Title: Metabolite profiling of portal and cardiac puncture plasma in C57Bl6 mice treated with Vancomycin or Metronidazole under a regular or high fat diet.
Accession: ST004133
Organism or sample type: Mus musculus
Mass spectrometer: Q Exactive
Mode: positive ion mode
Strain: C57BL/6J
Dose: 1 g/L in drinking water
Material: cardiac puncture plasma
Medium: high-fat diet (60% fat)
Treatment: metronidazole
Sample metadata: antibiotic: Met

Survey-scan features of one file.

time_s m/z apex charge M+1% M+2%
264 523.114 1.9e5 1 35 -
264 521.382 2.0e5 - - -
264 253.163 4.2e5 1 13 -
264 127.111 1.9e5 - - -
264 130.060 1.3e6 1 5 -
264 83.060 3.7e5 - - -
264 302.069 3.0e5 - - -
265 263.101 2.4e5 - - -
265 121.071 6.5e5 - - -
265 113.034 2.7e5 - - -
265 328.230 2.5e5 1 17 -
266 93.036 1.9e6 - - -
266 121.071 1.3e6 - - -
266 130.060 1.0e6 - - -
268 102.066 1.6e6 - - -
268 386.272 1.7e5 - - -
268 93.036 2.6e6 1 3 -
268 474.203 6.5e5 1 28 -
268 274.120 4.7e5 1 12 -
268 121.071 2.1e6 1 2 -
269 214.154 2.8e5 1 14 -
270 208.132 1.8e5 - - -
272 302.068 4.6e5 - - -
272 485.353 2.8e5 - - -
272 550.625 2.6e5 1 37 8
272 543.394 2.1e5 2 60 -
272 514.374 2.7e5 2 57 -
273 188.091 4.5e5 - - -
274 180.064 9.5e5 - - -
274 83.060 6.1e5 - - -
274 222.015 2.7e5 - - -
275 130.049 1.6e6 - - -
275 144.981 3.7e5 1 7 59
275 456.332 2.4e5 2 48 -
275 176.054 1.5e6 - - -
275 134.044 6.7e5 1 5 -
275 158.044 6.3e5 1 6 -
275 83.060 6.5e5 - - -
276 228.106 2.5e5 - - -
277 220.018 7.4e5 - - -
277 83.060 7.4e5 1 5 -
277 140.106 5.2e5 - - -
277 137.045 3.1e5 1 9 -
277 190.070 2.0e6 - - -
277 172.059 5.2e5 - - -
277 210.096 2.8e5 - - -
277 148.059 2.4e5 - - -
277 233.040 1.9e5 - - -
277 216.122 1.7e5 - - -
277 180.086 5.8e5 1 9 -
277 76.039 4.1e5 - - -
277 137.045 3.4e5 1 8 -
277 276.072 2.2e5 - - -
277 706.145 2.0e5 - - -
277 360.359 1.7e5 1 27 -
278 118.049 5.7e5 - - -
278 97.028 1.9e5 - - -
278 332.328 9.7e5 1 26 4
278 85.028 4.1e5 - - -
278 127.038 3.7e5 1 8 -
278 262.072 3.4e5 - - -
278 83.060 7.4e5 - - -
278 285.088 5.4e5 1 13 -
278 163.059 2.7e5 - - -
278 304.297 1.7e6 1 22 3
278 198.096 1.1e6 1 6 -
278 145.049 4.2e5 - - -
278 122.096 2.3e5 - - -
279 261.129 2.5e5 - - -
279 368.422 1.8e5 1 31 -
279 102.127 4.9e5 - - -
279 261.088 4.4e5 - - -
279 228.267 2.2e5 - - -
279 565.406 1.7e5 1 32 -
279 130.158 2.7e6 1 10 -
279 83.060 6.7e5 - - -
279 262.178 5.7e5 - - -
279 186.221 3.8e5 1 13 -
279 162.075 3.6e5 - - -
279 126.021 9.6e5 - - -
280 538.277 1.3e6 1 32 -
280 515.312 5.4e5 - - -
280 483.295 4.2e5 - - -
280 496.269 1.7e6 1 32 -
280 478.259 4.3e5 - - -
280 497.300 4.0e5 - - -
280 450.264 2.6e5 1 24 -
281 126.021 2.5e6 - - -
281 168.031 1.5e6 1 5 -
281 339.286 2.9e5 - - -
281 198.042 2.7e5 - - -
281 154.016 2.3e5 - - -
281 208.026 2.3e5 - - -
281 517.327 2.5e6 1 31 -
281 500.300 9.9e5 1 33 -
281 482.290 7.8e5 - - -
281 361.270 2.4e5 - - -
281 226.036 8.8e5 - - -
281 337.271 5.1e5 - - -
281 532.310 1.1e6 - - -
